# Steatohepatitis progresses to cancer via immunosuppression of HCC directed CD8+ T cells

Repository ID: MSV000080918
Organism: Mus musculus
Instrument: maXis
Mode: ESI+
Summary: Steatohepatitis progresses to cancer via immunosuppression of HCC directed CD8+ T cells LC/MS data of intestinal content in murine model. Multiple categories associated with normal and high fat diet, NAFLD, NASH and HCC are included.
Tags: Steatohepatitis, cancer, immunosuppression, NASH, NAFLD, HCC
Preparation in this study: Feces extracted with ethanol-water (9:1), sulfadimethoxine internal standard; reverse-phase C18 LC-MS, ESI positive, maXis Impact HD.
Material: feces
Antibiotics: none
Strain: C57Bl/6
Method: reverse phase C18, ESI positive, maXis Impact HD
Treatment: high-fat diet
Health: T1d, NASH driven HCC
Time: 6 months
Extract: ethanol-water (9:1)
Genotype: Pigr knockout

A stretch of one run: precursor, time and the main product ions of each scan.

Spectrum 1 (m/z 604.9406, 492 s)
| m/z | rel. int. |
|---|---|
| 83.0871 | 19 |
| 109.1023 | 18 |
| 123.1188 | 35 |
| 163.1458 | 35 |
| 191.1785 | 11 |
| 195.1309 | 15 |
| 229.1558 | 22 |
| 341.2856 | 11 |
| 357.2802 | 21 |
| 359.2962 | 99 |
| 360.2946 | 27 |
| 397.2438 | 34 |
| 415.2515 | 100 |
| 416.2532 | 30 |
| 433.2618 | 100 |
| 434.2607 | 32 |
| 451.2692 | 27 |
| 557.4137 | 59 |
| 557.9136 | 27 |
| 558.4080 | 22 |
| 566.4236 | 20 |
| 566.9302 | 16 |

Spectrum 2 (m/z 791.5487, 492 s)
| m/z | rel. int. |
|---|---|
| 191.1785 | 3 |
| 217.2011 | 2 |
| 339.2214 | 3 |
| 397.2372 | 14 |
| 398.2437 | 6 |
| 399.2676 | 3 |
| 399.3247 | 6 |
| 415.2526 | 50 |
| 416.2500 | 9 |
| 433.2082 | 8 |
| 433.2645 | 74 |
| 434.2653 | 14 |
| 435.2742 | 5 |
| 451.2724 | 100 |
| 452.2730 | 24 |
| 452.6731 | 3 |
| 453.2839 | 4 |
| 469.2880 | 4 |
| 607.3222 | 3 |
| 763.5746 | 3 |
| 772.5697 | 3 |
| 791.5502 | 63 |

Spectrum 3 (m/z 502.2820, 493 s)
| m/z | rel. int. |
|---|---|
| 124.0384 | 12 |
| 125.0011 | 3 |
| 125.0329 | 9 |
| 336.0848 | 4 |
| 397.2295 | 7 |
| 398.2512 | 11 |
| 415.2498 | 40 |
| 416.2558 | 5 |
| 419.2416 | 3 |
| 433.2604 | 55 |
| 434.2674 | 13 |
| 451.2733 | 100 |
| 452.2794 | 33 |
| 453.2754 | 4 |
| 455.2807 | 3 |
| 459.1823 | 3 |
| 461.2423 | 3 |
| 479.2654 | 55 |
| 480.2697 | 10 |
| 481.2689 | 4 |
| 499.3007 | 3 |
| 499.4178 | 3 |

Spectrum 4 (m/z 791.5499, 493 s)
| m/z | rel. int. |
|---|---|
| 147.1223 | 2 |
| 277.2322 | 3 |
| 359.2963 | 4 |
| 397.2415 | 12 |
| 399.2904 | 3 |
| 415.2523 | 30 |
| 416.1997 | 3 |
| 416.2563 | 5 |
| 433.1745 | 3 |
| 433.2618 | 65 |
| 434.2647 | 20 |
| 437.2599 | 2 |
| 451.2712 | 100 |
| 452.2766 | 21 |
| 453.2781 | 3 |
| 492.2653 | 2 |
| 737.0582 | 3 |
| 738.0452 | 2 |
| 772.5663 | 4 |
| 773.0897 | 4 |
| 773.5804 | 2 |
| 791.5491 | 62 |

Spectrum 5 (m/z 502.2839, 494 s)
| m/z | rel. int. |
|---|---|
| 125.0318 | 3 |
| 140.0683 | 3 |
| 397.2404 | 19 |
| 398.2515 | 6 |
| 415.2514 | 29 |
| 416.2544 | 8 |
| 433.2598 | 43 |
| 434.2663 | 12 |
| 435.2680 | 5 |
| 451.2701 | 100 |
| 452.2767 | 35 |
| 453.2744 | 6 |
| 461.2606 | 6 |
| 462.2784 | 3 |
| 474.3000 | 3 |
| 479.2686 | 50 |
| 479.3215 | 4 |
| 480.2686 | 11 |
| 481.2711 | 5 |
| 482.8663 | 3 |
| 497.2797 | 3 |
| 499.4187 | 3 |

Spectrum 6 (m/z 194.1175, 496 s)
| m/z | rel. int. |
|---|---|
| 107.0547 | 12 |
| 135.0436 | 52 |
| 135.1138 | 8 |
| 136.0437 | 16 |
| 148.0862 | 11 |
| 149.9757 | 13 |
| 170.9435 | 5 |
| 187.0944 | 17 |
| 194.1144 | 100 |

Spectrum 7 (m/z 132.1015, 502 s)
| m/z | rel. int. |
|---|---|
| 86.0973 | 100 |
| 87.0994 | 3 |
| 116.0014 | 3 |
| 132.1000 | 90 |

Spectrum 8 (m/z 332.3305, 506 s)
| m/z | rel. int. |
|---|---|
| 81.0667 | 16 |
| 91.0567 | 30 |
| 97.1060 | 17 |
| 111.1195 | 34 |
| 114.0363 | 20 |
| 137.1368 | 18 |
| 151.1447 | 18 |
| 165.1684 | 18 |
| 182.1636 | 15 |
| 217.0080 | 18 |
| 240.2319 | 15 |
| 240.2658 | 100 |
| 241.2620 | 21 |
| 244.9518 | 20 |
| 245.9462 | 15 |
| 270.0878 | 20 |
| 291.1114 | 17 |
| 295.3176 | 21 |
| 312.3240 | 15 |
| 313.2630 | 17 |
| 314.2764 | 16 |
| 330.3451 | 30 |

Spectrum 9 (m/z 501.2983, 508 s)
| m/z | rel. int. |
|---|---|
| 120.9659 | 11 |
| 155.0126 | 9 |
| 172.9515 | 8 |
| 210.9667 | 13 |
| 246.9820 | 10 |
| 287.2491 | 9 |
| 327.2909 | 79 |
| 328.2949 | 20 |
| 341.3058 | 59 |
| 443.2527 | 18 |
| 451.2631 | 15 |
| 461.1833 | 14 |
| 461.2598 | 100 |
| 462.2660 | 31 |
| 463.2823 | 13 |
| 477.2277 | 18 |
| 478.2324 | 10 |
| 479.7802 | 13 |
| 490.6971 | 9 |
| 495.2451 | 23 |
| 499.3746 | 19 |
| 501.3049 | 23 |

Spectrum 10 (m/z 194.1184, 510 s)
| m/z | rel. int. |
|---|---|
| 120.0571 | 14 |
| 125.1186 | 5 |
| 135.0466 | 30 |
| 136.0419 | 14 |
| 150.0533 | 6 |
| 154.9664 | 6 |
| 159.0116 | 8 |
| 168.9987 | 6 |
| 194.1190 | 100 |

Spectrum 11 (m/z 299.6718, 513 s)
| m/z | rel. int. |
|---|---|
| 87.1030 | 16 |
| 88.0382 | 18 |
| 104.1099 | 26 |
| 108.0890 | 18 |
| 124.9998 | 45 |
| 133.1055 | 20 |
| 136.9147 | 25 |
| 136.9325 | 27 |
| 154.9436 | 26 |
| 161.1309 | 23 |
| 167.0428 | 14 |
| 177.1610 | 17 |
| 178.0516 | 18 |
| 184.0718 | 72 |
| 192.9608 | 14 |
| 248.2486 | 32 |
| 258.0551 | 22 |
| 270.1409 | 16 |
| 274.1309 | 17 |
| 290.8380 | 15 |
| 291.1688 | 100 |
| 293.9296 | 23 |

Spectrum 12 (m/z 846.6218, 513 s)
| m/z | rel. int. |
|---|---|
| 104.1070 | 7 |
| 146.9826 | 4 |
| 341.3050 | 5 |
| 487.2795 | 33 |
| 488.2817 | 7 |
| 546.3532 | 100 |
| 547.3575 | 27 |
| 548.3620 | 5 |

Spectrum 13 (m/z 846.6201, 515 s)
| m/z | rel. int. |
|---|---|
| 104.1066 | 6 |
| 146.9806 | 5 |
| 341.3036 | 4 |
| 487.2793 | 32 |
| 488.2840 | 9 |
| 546.3523 | 100 |
| 547.3558 | 27 |
| 548.3539 | 4 |

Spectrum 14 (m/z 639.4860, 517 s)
| m/z | rel. int. |
|---|---|
| 106.0462 | 3 |
| 321.2072 | 22 |
| 322.1967 | 3 |
| 337.1858 | 5 |
| 339.2180 | 89 |
| 340.1934 | 3 |
| 340.2244 | 22 |
| 341.2248 | 5 |
| 342.2217 | 5 |
| 343.2162 | 3 |
| 345.2405 | 3 |
| 357.2306 | 88 |
| 358.2314 | 12 |
| 375.1910 | 3 |
| 375.2404 | 30 |
| 376.2406 | 10 |
| 419.3036 | 3 |
| 431.8001 | 4 |
| 450.7774 | 3 |
| 524.3686 | 3 |
| 546.3684 | 3 |
| 639.4866 | 100 |

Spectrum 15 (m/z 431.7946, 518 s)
| m/z | rel. int. |
|---|---|
| 104.1055 | 12 |
| 118.9225 | 8 |
| 127.1597 | 6 |
| 133.1117 | 5 |
| 134.0259 | 17 |
| 184.0689 | 9 |
| 199.9905 | 5 |
| 291.1662 | 7 |
| 292.1656 | 5 |
| 300.1743 | 9 |
| 309.2823 | 5 |
| 311.1777 | 5 |
| 339.2210 | 16 |
| 357.2276 | 10 |
| 366.3059 | 7 |
| 373.2772 | 5 |
| 375.2384 | 10 |
| 411.1976 | 5 |
| 423.7584 | 5 |
| 429.3185 | 24 |
| 430.2628 | 6 |
| 431.7958 | 100 |

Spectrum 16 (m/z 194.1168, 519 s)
| m/z | rel. int. |
|---|---|
| 111.0528 | 10 |
| 120.0829 | 6 |
| 134.0742 | 10 |
| 135.0440 | 27 |
| 149.0146 | 5 |
| 149.0674 | 8 |
| 149.1302 | 7 |
| 177.1573 | 6 |
| 194.1144 | 100 |

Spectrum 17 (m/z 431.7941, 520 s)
| m/z | rel. int. |
|---|---|
| 83.0811 | 5 |
| 104.1072 | 11 |
| 134.0257 | 16 |
| 151.1117 | 5 |
| 154.9444 | 6 |
| 169.0445 | 5 |
| 184.0741 | 7 |
| 192.0716 | 8 |
| 192.9490 | 5 |
| 279.1502 | 5 |
| 282.1656 | 5 |
| 291.1614 | 16 |
| 299.6707 | 17 |
| 339.2188 | 26 |
| 340.2217 | 10 |
| 356.2045 | 5 |
| 357.2316 | 22 |
| 361.2249 | 6 |
| 366.3010 | 8 |
| 409.1952 | 8 |
| 429.3162 | 26 |
| 431.7936 | 100 |

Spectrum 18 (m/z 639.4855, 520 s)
| m/z | rel. int. |
|---|---|
| 203.2248 | 7 |
| 222.1584 | 5 |
| 227.0981 | 5 |
| 241.1402 | 6 |
| 313.2789 | 9 |
| 321.2077 | 10 |
| 339.2178 | 92 |
| 340.2266 | 26 |
| 343.2155 | 7 |
| 357.2323 | 81 |
| 358.2342 | 34 |
| 375.2412 | 35 |
| 406.2071 | 5 |
| 452.7444 | 9 |
| 468.2328 | 5 |
| 487.7787 | 5 |
| 519.0273 | 5 |
| 534.3259 | 5 |
| 548.2914 | 5 |
| 555.2833 | 6 |
| 602.3199 | 5 |
| 639.4872 | 100 |

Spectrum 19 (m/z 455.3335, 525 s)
| m/z | rel. int. |
|---|---|
| 85.0239 | 8 |
| 115.0370 | 9 |
| 177.1093 | 7 |
| 184.0699 | 6 |
| 259.2162 | 8 |
| 262.1802 | 6 |
| 273.1037 | 8 |
| 303.6688 | 7 |
| 304.1642 | 11 |
| 304.6684 | 13 |
| 317.1854 | 8 |
| 321.2375 | 6 |
| 335.1905 | 6 |
| 357.2348 | 10 |
| 358.2290 | 8 |
| 426.2357 | 7 |
| 449.7629 | 7 |
| 452.3700 | 12 |
| 452.7898 | 8 |
| 452.8468 | 6 |
| 453.3761 | 17 |
| 455.3367 | 100 |

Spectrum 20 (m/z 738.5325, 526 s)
| m/z | rel. int. |
|---|---|
| 126.0208 | 58 |
| 133.0707 | 7 |
| 181.0249 | 7 |
| 208.0704 | 7 |
| 223.1636 | 10 |
| 233.1557 | 7 |
| 319.2346 | 10 |
| 323.2490 | 10 |
| 337.2592 | 11 |
| 345.2409 | 8 |
| 355.2558 | 13 |
| 447.2368 | 8 |
| 462.2686 | 57 |
| 463.2694 | 9 |
| 480.2250 | 9 |
| 480.2722 | 100 |
| 481.2873 | 16 |
| 482.2744 | 22 |
| 498.2948 | 26 |
| 499.2814 | 22 |
| 502.3084 | 7 |
| 736.4512 | 8 |

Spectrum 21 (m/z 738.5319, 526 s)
| m/z | rel. int. |
|---|---|
| 126.0204 | 43 |
| 182.1105 | 7 |
| 184.0720 | 6 |
| 196.9061 | 5 |
| 228.1477 | 6 |
| 237.1643 | 6 |
| 273.1219 | 6 |
| 319.2256 | 5 |
| 337.2511 | 12 |
| 338.2560 | 8 |
| 355.2588 | 7 |
| 356.1478 | 6 |
| 356.2670 | 10 |
| 414.6518 | 5 |
| 462.2720 | 29 |
| 480.2784 | 100 |
| 481.2835 | 20 |
| 482.2859 | 9 |
| 498.2812 | 40 |
| 499.2897 | 9 |
| 499.3261 | 8 |
| 735.4515 | 8 |

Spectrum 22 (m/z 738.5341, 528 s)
| m/z | rel. int. |
|---|---|
| 126.0206 | 38 |
| 147.1115 | 16 |
| 159.1159 | 17 |
| 161.1312 | 10 |
| 208.0626 | 16 |
| 213.1642 | 10 |
| 267.1764 | 7 |
| 290.9667 | 9 |
| 337.2466 | 25 |
| 355.2659 | 24 |
| 360.1797 | 7 |
| 462.2683 | 64 |
| 464.2794 | 8 |
| 466.3282 | 7 |
| 480.1361 | 7 |
| 480.2814 | 100 |
| 481.2694 | 50 |
| 482.2876 | 7 |
| 490.2902 | 9 |
| 498.2773 | 29 |
| 499.2820 | 9 |
| 541.3281 | 9 |

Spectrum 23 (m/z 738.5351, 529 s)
| m/z | rel. int. |
|---|---|
| 126.0228 | 41 |
| 138.0939 | 8 |
| 159.1133 | 13 |
| 161.1283 | 15 |
| 175.1487 | 6 |
| 199.1399 | 6 |
| 213.1617 | 8 |
| 225.1590 | 6 |
| 300.1280 | 7 |
| 309.2589 | 7 |
| 337.2492 | 24 |
| 355.2558 | 8 |
| 462.2682 | 50 |
| 463.2679 | 15 |
| 466.3296 | 10 |
| 480.2766 | 100 |
| 481.2763 | 22 |
| 482.2766 | 10 |
| 498.2832 | 20 |
| 499.2915 | 14 |
| 500.2817 | 8 |
| 501.3002 | 7 |

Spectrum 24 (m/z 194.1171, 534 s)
| m/z | rel. int. |
|---|---|
| 135.0432 | 38 |
| 146.9987 | 8 |
| 147.9994 | 11 |
| 151.0958 | 5 |
| 168.9453 | 10 |
| 170.9703 | 7 |
| 171.0303 | 8 |
| 172.0486 | 9 |
| 178.1610 | 8 |
| 185.0222 | 12 |
| 191.0302 | 6 |
| 194.1139 | 100 |

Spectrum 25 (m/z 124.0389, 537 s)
| m/z | rel. int. |
|---|---|
| 107.0583 | 8 |
| 124.0390 | 100 |

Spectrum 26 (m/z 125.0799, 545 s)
| m/z | rel. int. |
|---|---|
| 79.0186 | 63 |
| 84.0467 | 63 |
| 84.9591 | 100 |
| 97.0274 | 43 |
| 115.9616 | 53 |
| 122.0144 | 33 |

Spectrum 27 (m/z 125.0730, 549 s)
| m/z | rel. int. |
|---|---|
| 84.0507 | 53 |
| 89.0161 | 100 |
| 120.9818 | 41 |
| 123.0552 | 57 |

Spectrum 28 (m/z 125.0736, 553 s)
| m/z | rel. int. |
|---|---|
| 84.0574 | 43 |
| 84.9590 | 51 |
| 102.9665 | 16 |
| 125.0702 | 100 |

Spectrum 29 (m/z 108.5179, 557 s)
| m/z | rel. int. |
|---|---|
| 87.0045 | 100 |
| 95.0442 | 22 |
| 95.1130 | 15 |
| 96.0110 | 25 |
| 106.1114 | 21 |

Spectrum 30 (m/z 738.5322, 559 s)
| m/z | rel. int. |
|---|---|
| 126.0219 | 64 |
| 133.0981 | 6 |
| 146.1059 | 7 |
| 159.1178 | 10 |
| 161.1291 | 17 |
| 162.0977 | 8 |
| 175.1121 | 7 |
| 183.1135 | 11 |
| 242.2029 | 9 |
| 255.1731 | 11 |
| 337.2532 | 21 |
| 338.2433 | 9 |
| 344.7788 | 7 |
| 355.2694 | 14 |
| 462.2573 | 31 |
| 463.2707 | 18 |
| 464.2787 | 18 |
| 480.2801 | 100 |
| 481.2823 | 49 |
| 498.2834 | 51 |
| 500.3046 | 7 |
| 576.3425 | 6 |

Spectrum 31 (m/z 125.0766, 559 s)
| m/z | rel. int. |
|---|---|
| 84.0468 | 56 |
| 84.9628 | 100 |
| 107.0237 | 52 |
| 108.0448 | 73 |
| 121.9670 | 38 |

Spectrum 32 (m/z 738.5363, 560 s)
| m/z | rel. int. |
|---|---|
| 126.0213 | 32 |
| 159.1143 | 7 |
| 173.1308 | 7 |
| 175.1101 | 6 |
| 307.1644 | 6 |
| 314.1439 | 10 |
| 319.2414 | 14 |
| 337.2576 | 21 |
| 338.2538 | 13 |
| 354.1760 | 6 |
| 355.2610 | 10 |
| 422.7241 | 6 |
| 436.0115 | 6 |
| 462.2637 | 29 |
| 463.2720 | 11 |
| 480.2779 | 100 |
| 481.2708 | 25 |
| 482.2733 | 10 |
| 498.2882 | 56 |
| 499.2992 | 13 |
| 551.1227 | 6 |
| 720.5342 | 7 |

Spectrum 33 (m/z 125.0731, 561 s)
| m/z | rel. int. |
|---|---|
| 83.0632 | 100 |

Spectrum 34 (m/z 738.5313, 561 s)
| m/z | rel. int. |
|---|---|
| 126.0227 | 89 |
| 156.0912 | 9 |
| 161.1300 | 10 |
| 177.1333 | 13 |
| 199.1514 | 11 |
| 290.0832 | 13 |
| 319.2381 | 11 |
| 337.2562 | 22 |
| 355.1673 | 11 |
| 355.2623 | 18 |
| 384.2557 | 11 |
| 425.7996 | 9 |
| 462.2616 | 30 |
| 463.2694 | 16 |
| 464.2840 | 12 |
| 480.2786 | 100 |
| 481.2789 | 26 |
| 498.2888 | 57 |
| 499.2961 | 11 |
| 599.0142 | 9 |
| 735.4594 | 10 |
| 736.4938 | 19 |

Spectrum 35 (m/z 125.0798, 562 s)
| m/z | rel. int. |
|---|---|
| 82.9476 | 53 |
| 84.9597 | 100 |
| 101.9498 | 60 |
| 102.9733 | 62 |
| 119.9596 | 43 |

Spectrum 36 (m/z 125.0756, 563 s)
| m/z | rel. int. |
|---|---|
| 84.9602 | 61 |
| 102.9715 | 73 |
| 117.0254 | 100 |

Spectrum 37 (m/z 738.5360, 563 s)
| m/z | rel. int. |
|---|---|
| 126.0213 | 26 |
| 133.1070 | 10 |
| 169.1552 | 7 |
| 184.0720 | 6 |
| 295.2066 | 5 |
| 319.2396 | 6 |
| 334.2200 | 6 |
| 337.2512 | 30 |
| 355.2583 | 22 |
| 356.2693 | 7 |
| 390.2080 | 5 |
| 396.2316 | 5 |
| 462.2673 | 28 |
| 463.2647 | 18 |
| 480.2763 | 100 |
| 481.2802 | 20 |
| 482.2779 | 12 |
| 498.2120 | 5 |
| 498.2954 | 37 |
| 499.2857 | 18 |
| 567.7972 | 6 |
| 624.5560 | 6 |

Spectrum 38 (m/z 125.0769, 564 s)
| m/z | rel. int. |
|---|---|
| 84.9450 | 16 |
| 85.9387 | 14 |
| 102.9700 | 23 |
| 107.0630 | 27 |
| 116.9709 | 16 |
| 117.9593 | 19 |
| 120.9828 | 24 |
| 125.0787 | 100 |

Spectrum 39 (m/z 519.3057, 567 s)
| m/z | rel. int. |
|---|---|
| 96.0921 | 9 |
| 135.0851 | 9 |
| 141.0930 | 7 |
| 142.0283 | 12 |
| 147.1141 | 7 |
| 167.0720 | 10 |
| 196.0013 | 8 |
| 203.1763 | 10 |
| 245.1939 | 10 |
| 248.0220 | 7 |
| 251.0178 | 9 |
| 368.1999 | 8 |
| 371.7663 | 7 |
| 381.3441 | 9 |
| 428.2735 | 8 |
| 457.2568 | 7 |
| 481.2775 | 7 |
| 498.8586 | 7 |
| 499.3290 | 15 |
| 506.8939 | 7 |
| 517.3619 | 8 |
| 519.2991 | 100 |

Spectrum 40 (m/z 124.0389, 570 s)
| m/z | rel. int. |
|---|---|
| 123.0553 | 21 |
| 123.0940 | 5 |
| 124.0394 | 100 |
| 124.0865 | 98 |

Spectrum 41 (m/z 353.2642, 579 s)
| m/z | rel. int. |
|---|---|
| 83.0826 | 9 |
| 95.0887 | 7 |
| 107.0844 | 8 |
| 119.0812 | 7 |
| 120.0461 | 11 |
| 140.0671 | 9 |
| 141.1227 | 9 |
| 149.0155 | 9 |
| 152.9872 | 7 |
| 184.0717 | 10 |
| 217.0490 | 8 |
| 243.9197 | 8 |
| 244.8971 | 7 |
| 269.9176 | 7 |
| 293.2202 | 9 |
| 320.0445 | 9 |
| 326.9283 | 8 |
| 335.2405 | 9 |
| 343.7413 | 14 |
| 351.1860 | 8 |
| 351.2286 | 8 |
| 353.2655 | 100 |

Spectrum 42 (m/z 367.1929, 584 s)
| m/z | rel. int. |
|---|---|
| 83.0853 | 6 |
| 93.0681 | 6 |
| 107.0845 | 6 |
| 169.1044 | 6 |
| 170.0668 | 14 |
| 203.0565 | 7 |
| 209.0493 | 8 |
| 218.0499 | 6 |
| 227.0529 | 5 |
| 239.2322 | 5 |
| 255.0871 | 6 |
| 265.1055 | 10 |
| 268.2973 | 6 |
| 277.1065 | 8 |
| 277.2187 | 5 |
| 295.2016 | 10 |
| 313.1387 | 9 |
| 323.1693 | 7 |
| 334.7280 | 7 |
| 365.1227 | 19 |
| 365.2592 | 7 |
| 367.1953 | 100 |

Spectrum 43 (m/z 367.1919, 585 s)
| m/z | rel. int. |
|---|---|
| 97.0740 | 7 |
| 109.0948 | 5 |
| 124.0846 | 7 |
| 129.0626 | 7 |
| 149.0234 | 6 |
| 170.9897 | 5 |
| 223.1033 | 6 |
| 237.0628 | 5 |
| 250.0780 | 5 |
| 259.2373 | 5 |
| 277.1236 | 7 |
| 295.1297 | 6 |
| 311.2904 | 8 |
| 312.1432 | 6 |
| 322.6830 | 8 |
| 331.2131 | 8 |
| 331.9970 | 10 |
| 341.1930 | 5 |
| 349.2414 | 7 |
| 350.2652 | 5 |
| 365.3168 | 6 |
| 367.1934 | 100 |

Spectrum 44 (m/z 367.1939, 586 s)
| m/z | rel. int. |
|---|---|
| 96.0838 | 8 |
| 97.0674 | 6 |
| 171.1084 | 9 |
| 175.1374 | 6 |
| 209.1340 | 6 |
| 210.0547 | 14 |
| 212.9850 | 7 |
| 215.0582 | 9 |
| 223.1974 | 10 |
| 249.0123 | 9 |
| 275.8104 | 7 |
| 287.0876 | 10 |
| 305.1332 | 7 |
| 307.2606 | 7 |
| 309.7062 | 8 |
| 311.2932 | 23 |
| 318.1969 | 7 |
| 331.1836 | 6 |
| 331.2179 | 15 |
| 350.2539 | 8 |
| 365.1570 | 10 |
| 367.1918 | 100 |

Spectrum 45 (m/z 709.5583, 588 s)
| m/z | rel. int. |
|---|---|
| 236.1441 | 2 |
| 242.1735 | 2 |
| 304.2416 | 3 |
| 351.2504 | 3 |
| 352.2337 | 2 |
| 353.2654 | 77 |
| 354.2677 | 25 |
| 375.1655 | 2 |
| 379.2786 | 100 |
| 380.2083 | 3 |
| 380.2864 | 18 |
| 381.2926 | 4 |
| 382.1691 | 2 |
| 384.1724 | 3 |
| 443.2999 | 3 |
| 512.4077 | 3 |
| 536.4039 | 3 |
| 544.9079 | 2 |
| 595.4529 | 3 |
| 670.4178 | 4 |
| 707.4583 | 3 |
| 707.5071 | 3 |

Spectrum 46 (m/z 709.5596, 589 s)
| m/z | rel. int. |
|---|---|
| 118.0821 | 2 |
| 119.0826 | 2 |
| 130.0880 | 2 |
| 197.1588 | 3 |
| 336.9885 | 2 |
| 338.2246 | 3 |
| 341.2974 | 2 |
| 343.1947 | 2 |
| 353.2654 | 100 |
| 354.2681 | 20 |
| 355.2729 | 6 |
| 377.2702 | 4 |
| 379.0656 | 3 |
| 379.2805 | 64 |
| 380.2857 | 13 |
| 381.2936 | 5 |
| 431.2794 | 2 |
| 538.4895 | 3 |
| 579.1060 | 3 |
| 628.4467 | 2 |
| 659.4443 | 3 |
| 706.5878 | 3 |

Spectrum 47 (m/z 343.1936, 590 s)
| m/z | rel. int. |
|---|---|
| 75.0431 | 11 |
| 81.0727 | 8 |
| 97.1046 | 9 |
| 121.1022 | 8 |
| 158.0634 | 10 |
| 163.0753 | 8 |
| 179.0403 | 12 |
| 199.0787 | 6 |
| 205.1905 | 8 |
| 211.0907 | 13 |
| 249.1807 | 10 |
| 252.9126 | 8 |
| 255.0874 | 8 |
| 256.1284 | 8 |
| 263.0983 | 9 |
| 281.1077 | 17 |
| 295.1458 | 7 |
| 300.0801 | 13 |
| 324.2247 | 10 |
| 325.2754 | 7 |
| 341.2644 | 13 |
| 343.1927 | 100 |

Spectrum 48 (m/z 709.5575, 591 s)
| m/z | rel. int. |
|---|---|
| 157.1059 | 5 |
| 185.0652 | 5 |
| 343.1917 | 8 |
| 344.2018 | 4 |
| 349.2100 | 5 |
| 351.2198 | 4 |
| 351.2450 | 4 |
| 351.8138 | 4 |
| 353.2662 | 100 |
| 353.3882 | 5 |
| 354.2677 | 21 |
| 377.2627 | 5 |
| 379.2821 | 100 |
| 380.2837 | 13 |
| 431.2391 | 4 |
| 435.0510 | 5 |
| 555.1628 | 4 |
| 558.1720 | 5 |
| 608.2434 | 6 |
| 659.0536 | 5 |
| 671.4305 | 6 |
| 706.4896 | 6 |

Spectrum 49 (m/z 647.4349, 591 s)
| m/z | rel. int. |
|---|---|
| 236.9832 | 2 |
| 251.0925 | 3 |
| 253.0797 | 3 |
| 273.9513 | 3 |
| 277.2139 | 3 |
| 343.0807 | 5 |
| 343.1369 | 5 |
| 343.1914 | 100 |
| 344.1939 | 25 |
| 345.2041 | 3 |
| 345.2332 | 3 |
| 347.1840 | 4 |
| 361.2045 | 55 |
| 362.2091 | 8 |
| 367.2032 | 3 |
| 368.2156 | 3 |
| 571.3358 | 3 |
| 625.0878 | 3 |
| 645.3882 | 5 |
| 645.4993 | 2 |
| 645.8206 | 3 |
| 647.4438 | 3 |

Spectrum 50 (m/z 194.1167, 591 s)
| m/z | rel. int. |
|---|---|
| 109.0761 | 7 |
| 109.1022 | 4 |
| 123.0954 | 4 |
| 135.0416 | 14 |
| 138.0631 | 5 |
| 145.0309 | 5 |
| 152.0964 | 6 |
| 154.0526 | 6 |
| 157.0160 | 8 |
| 166.0928 | 5 |
| 181.0497 | 5 |
| 185.0455 | 7 |
| 189.0394 | 6 |
| 194.1143 | 100 |

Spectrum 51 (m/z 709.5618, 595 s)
| m/z | rel. int. |
|---|---|
| 318.9332 | 2 |
| 349.2124 | 7 |
| 349.2650 | 5 |
| 350.2210 | 4 |
| 351.2534 | 5 |
| 351.2848 | 3 |
| 353.2659 | 35 |
| 354.2713 | 5 |
| 379.2224 | 3 |
| 379.2803 | 100 |
| 380.2846 | 22 |
| 381.2041 | 2 |
| 381.2789 | 3 |

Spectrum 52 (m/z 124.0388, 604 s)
| m/z | rel. int. |
|---|---|
| 83.0617 | 4 |
| 124.0388 | 100 |

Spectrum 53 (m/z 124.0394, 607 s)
| m/z | rel. int. |
|---|---|
| 118.0201 | 9 |
| 124.0384 | 100 |

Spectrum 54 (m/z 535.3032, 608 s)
| m/z | rel. int. |
|---|---|
| 83.0846 | 7 |
| 119.0846 | 8 |
| 121.0963 | 7 |
| 160.0167 | 8 |
| 165.0749 | 7 |
| 263.0515 | 7 |
| 264.0737 | 7 |
| 300.0654 | 7 |
| 307.1130 | 11 |
| 326.2738 | 7 |
| 373.2805 | 9 |
| 379.3354 | 8 |
| 391.2876 | 13 |
| 419.2330 | 8 |
| 461.2326 | 9 |
| 475.3744 | 7 |
| 478.3061 | 8 |
| 520.3408 | 7 |
| 532.3503 | 10 |
| 533.3218 | 10 |
| 533.3936 | 7 |
| 535.2990 | 100 |

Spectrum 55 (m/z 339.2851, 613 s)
| m/z | rel. int. |
|---|---|
| 90.9759 | 6 |
| 161.0275 | 8 |
| 193.0796 | 7 |
| 203.0150 | 8 |
| 214.1031 | 5 |
| 235.1322 | 8 |
| 243.0486 | 9 |
| 252.8718 | 5 |
| 253.0607 | 8 |
| 263.0056 | 6 |
| 273.9455 | 6 |
| 279.0879 | 10 |
| 284.3024 | 11 |
| 299.2748 | 7 |
| 301.9843 | 5 |
| 321.2000 | 5 |
| 337.2324 | 15 |
| 337.2708 | 4 |
| 339.2845 | 100 |

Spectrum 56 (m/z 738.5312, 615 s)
| m/z | rel. int. |
|---|---|
| 108.0123 | 7 |
| 126.0237 | 30 |
| 127.0224 | 12 |
| 128.0178 | 13 |
| 161.1361 | 10 |
| 241.1615 | 11 |
| 277.1938 | 7 |
| 320.2565 | 8 |
| 337.2523 | 13 |
| 338.2590 | 9 |
| 339.2859 | 16 |
| 363.1926 | 7 |
| 430.3209 | 7 |
| 462.2629 | 16 |
| 463.2710 | 8 |
| 480.2064 | 14 |
| 480.2772 | 100 |
| 481.2761 | 17 |
| 482.2749 | 21 |
| 498.2889 | 64 |
| 736.3376 | 10 |
| 736.5900 | 8 |

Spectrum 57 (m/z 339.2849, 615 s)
| m/z | rel. int. |
|---|---|
| 133.1060 | 6 |
| 181.0044 | 4 |
| 196.8645 | 3 |
| 254.1368 | 4 |
| 267.1455 | 5 |
| 279.1588 | 3 |
| 293.1236 | 7 |
| 302.3097 | 3 |
| 313.2088 | 4 |
| 321.2453 | 2 |
| 322.2867 | 5 |
| 335.0642 | 2 |
| 336.1483 | 3 |
| 337.0645 | 3 |
| 337.1637 | 6 |
| 337.2716 | 13 |
| 337.7749 | 3 |
| 339.2851 | 100 |

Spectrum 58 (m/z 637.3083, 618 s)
| m/z | rel. int. |
|---|---|
| 82.9485 | 5 |
| 147.1213 | 4 |
| 148.1242 | 3 |
| 217.9922 | 3 |
| 239.0427 | 4 |
| 277.0111 | 3 |
| 322.8428 | 3 |
| 325.2370 | 4 |
| 337.0240 | 49 |
| 338.0291 | 4 |
| 340.3242 | 4 |
| 393.0775 | 14 |
| 469.1154 | 4 |
| 470.2758 | 4 |
| 471.2624 | 5 |
| 525.1762 | 11 |
| 581.2417 | 47 |
| 582.2502 | 9 |
| 598.3030 | 3 |
| 631.6174 | 3 |
| 634.4424 | 3 |
| 637.3052 | 100 |

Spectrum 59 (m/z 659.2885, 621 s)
| m/z | rel. int. |
|---|---|
| 176.9885 | 5 |
| 199.1868 | 5 |
| 217.1198 | 3 |
| 317.0559 | 5 |
| 339.2862 | 32 |
| 340.2870 | 17 |
| 345.2049 | 5 |
| 350.2732 | 4 |
| 363.2110 | 6 |
| 391.1635 | 5 |
| 392.8725 | 3 |
| 405.4193 | 4 |
| 495.2660 | 4 |
| 513.4600 | 4 |
| 561.4688 | 4 |
| 591.6580 | 4 |
| 639.2836 | 5 |
| 656.4710 | 5 |
| 657.3821 | 4 |
| 657.4908 | 5 |
| 657.5461 | 13 |
| 659.2858 | 100 |

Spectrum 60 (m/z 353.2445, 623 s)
| m/z | rel. int. |
|---|---|
| 90.0605 | 3 |
| 97.0993 | 3 |
| 126.0256 | 4 |
| 127.1041 | 2 |
| 176.1049 | 3 |
| 209.0570 | 3 |
| 259.0779 | 3 |
| 261.2205 | 2 |
| 263.2069 | 2 |
| 264.2737 | 3 |
| 283.1518 | 3 |
| 295.1870 | 3 |
| 310.9460 | 2 |
| 311.2154 | 4 |
| 331.2173 | 6 |
| 331.2895 | 3 |
| 332.1789 | 3 |
| 349.3498 | 3 |
| 351.2195 | 5 |
| 351.2509 | 13 |
| 351.2886 | 8 |
| 353.2463 | 100 |

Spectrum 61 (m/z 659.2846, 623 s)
| m/z | rel. int. |
|---|---|
| 109.1081 | 7 |
| 147.0389 | 4 |
| 149.1308 | 6 |
| 213.1266 | 5 |
| 224.1720 | 4 |
| 265.2646 | 6 |
| 275.2502 | 5 |
| 301.2111 | 9 |
| 302.2253 | 4 |
| 325.8846 | 4 |
| 339.2838 | 26 |
| 340.2909 | 13 |
| 401.3489 | 5 |
| 413.3316 | 4 |
| 502.3562 | 7 |
| 609.9712 | 4 |
| 655.4647 | 7 |
| 656.4924 | 7 |
| 657.3940 | 7 |
| 657.4424 | 8 |
| 657.5187 | 10 |
| 659.2859 | 100 |

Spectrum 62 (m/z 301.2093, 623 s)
| m/z | rel. int. |
|---|---|
| 81.0686 | 7 |
| 189.1673 | 7 |
| 191.1043 | 8 |
| 193.1661 | 6 |
| 211.0556 | 9 |
| 222.9017 | 9 |
| 225.2188 | 10 |
| 230.9059 | 19 |
| 236.9063 | 7 |
| 257.2572 | 7 |
| 258.2509 | 20 |
| 262.2937 | 12 |
| 276.2081 | 8 |
| 281.2755 | 6 |
| 284.1104 | 6 |
| 284.2987 | 13 |
| 299.2074 | 15 |
| 301.2104 | 100 |

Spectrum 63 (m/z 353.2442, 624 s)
| m/z | rel. int. |
|---|---|
| 90.0523 | 10 |
| 101.0639 | 7 |
| 123.0798 | 6 |
| 179.9813 | 10 |
| 184.9467 | 5 |
| 194.9739 | 7 |
| 195.9355 | 7 |
| 214.0168 | 6 |
| 230.1135 | 11 |
| 305.2476 | 6 |
| 311.2762 | 9 |
| 321.3082 | 5 |
| 332.2123 | 4 |
| 334.2958 | 8 |
| 351.1933 | 8 |
| 351.2250 | 18 |
| 351.2485 | 16 |
| 351.2835 | 31 |
| 351.3472 | 6 |
| 353.2407 | 100 |
